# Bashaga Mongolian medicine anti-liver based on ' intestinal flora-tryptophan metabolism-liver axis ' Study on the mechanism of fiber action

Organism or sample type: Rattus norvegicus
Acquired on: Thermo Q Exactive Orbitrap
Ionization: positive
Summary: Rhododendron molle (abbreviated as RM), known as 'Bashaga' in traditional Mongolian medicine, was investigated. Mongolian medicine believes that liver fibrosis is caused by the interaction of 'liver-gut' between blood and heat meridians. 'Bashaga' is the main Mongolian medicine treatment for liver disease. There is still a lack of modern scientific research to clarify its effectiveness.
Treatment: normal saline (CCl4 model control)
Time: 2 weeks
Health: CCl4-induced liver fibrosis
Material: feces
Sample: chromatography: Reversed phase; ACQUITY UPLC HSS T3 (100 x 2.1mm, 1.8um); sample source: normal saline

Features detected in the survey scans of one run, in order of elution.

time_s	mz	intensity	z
209	591.318	5.1e5	-
209	175.149	5.0e5	-
209	235.133	4.9e5	-
209	161.133	4.2e5	-
209	167.107	3.7e5	-
209	271.154	2.7e5	-
209	347.185	2.4e5	-
211	389.160	1.6e6	-
211	415.223	1.4e6	-
211	371.113	8.2e5	-
211	207.066	8.0e5	-
211	313.238	7.3e5	-
211	326.269	7.2e5	-
211	349.259	6.7e5	-
211	489.308	6.2e5	-
211	317.211	5.4e5	-
211	333.054	5.1e5	-
211	289.180	4.9e5	-
211	363.217	4.1e5	-
211	344.280	3.9e5	-
211	305.175	2.7e5	-
211	277.144	2.6e5	-
211	299.185	2.4e5	-
211	155.107	2.2e5	-
211	337.164	1.8e5	-
213	151.076	1.5e6	-
213	371.150	9.6e5	-
213	439.318	9.3e5	-
213	407.171	9.1e5	-
213	134.060	8.6e5	-
213	371.242	6.8e5	-
213	331.248	6.6e5	-
213	383.205	6.4e5	-
213	229.144	6.1e5	-
213	273.168	5.7e5	-
213	241.144	5.5e5	-
213	288.217	5.3e5	-
213	149.060	4.6e5	-
213	269.139	2.7e5	-
215	291.196	1.9e6	1
215	367.210	1.7e6	-
215	196.017	1.6e6	-
215	295.227	1.3e6	1
215	359.150	1.2e6	-
215	406.234	1.0e6	-
215	235.097	9.8e5	-
215	251.128	8.9e5	-
215	138.996	8.2e5	-
215	341.139	7.4e5	-
215	351.217	6.5e5	-
215	430.317	6.5e5	-
215	237.149	6.3e5	-
215	123.041	5.7e5	-
215	325.155	5.0e5	-
215	448.281	4.9e5	-
215	177.091	4.4e5	-
215	427.231	4.2e5	-
215	432.297	4.1e5	-
215	409.221	3.8e5	-
215	189.091	3.8e5	-
215	135.081	3.7e5	-
215	125.097	3.6e5	-
215	421.259	3.5e5	-
215	153.091	3.4e5	-
215	295.154	3.3e5	-
215	315.232	3.2e5	-
215	407.205	3.1e5	-
215	339.180	2.7e5	-
215	425.216	2.7e5	-
215	138.063	2.7e5	-
215	139.076	2.6e5	-
215	245.154	2.5e5	-
215	381.190	2.4e5	-
215	281.139	2.2e5	-
215	477.321	1.7e5	-
217	311.222	1.6e6	-
217	417.155	1.6e6	-
217	275.201	1.2e6	-
217	413.302	1.2e6	-
217	347.243	9.3e5	-
217	337.238	8.7e5	-
217	429.096	8.1e5	-
217	655.323	7.9e5	-
217	405.191	7.6e5	-
217	273.222	7.6e5	-
217	413.252	7.5e5	-
217	443.218	7.1e5	-
217	319.227	6.1e5	-
217	471.311	5.6e5	-
217	265.180	5.5e5	-
217	349.201	5.3e5	-
217	453.298	5.2e5	-
217	417.276	5.0e5	-
217	247.133	4.8e5	-
217	325.201	4.5e5	-
217	233.081	4.4e5	-
217	397.257	4.3e5	-
217	323.258	4.3e5	-
217	247.170	4.3e5	-
217	219.175	4.2e5	-
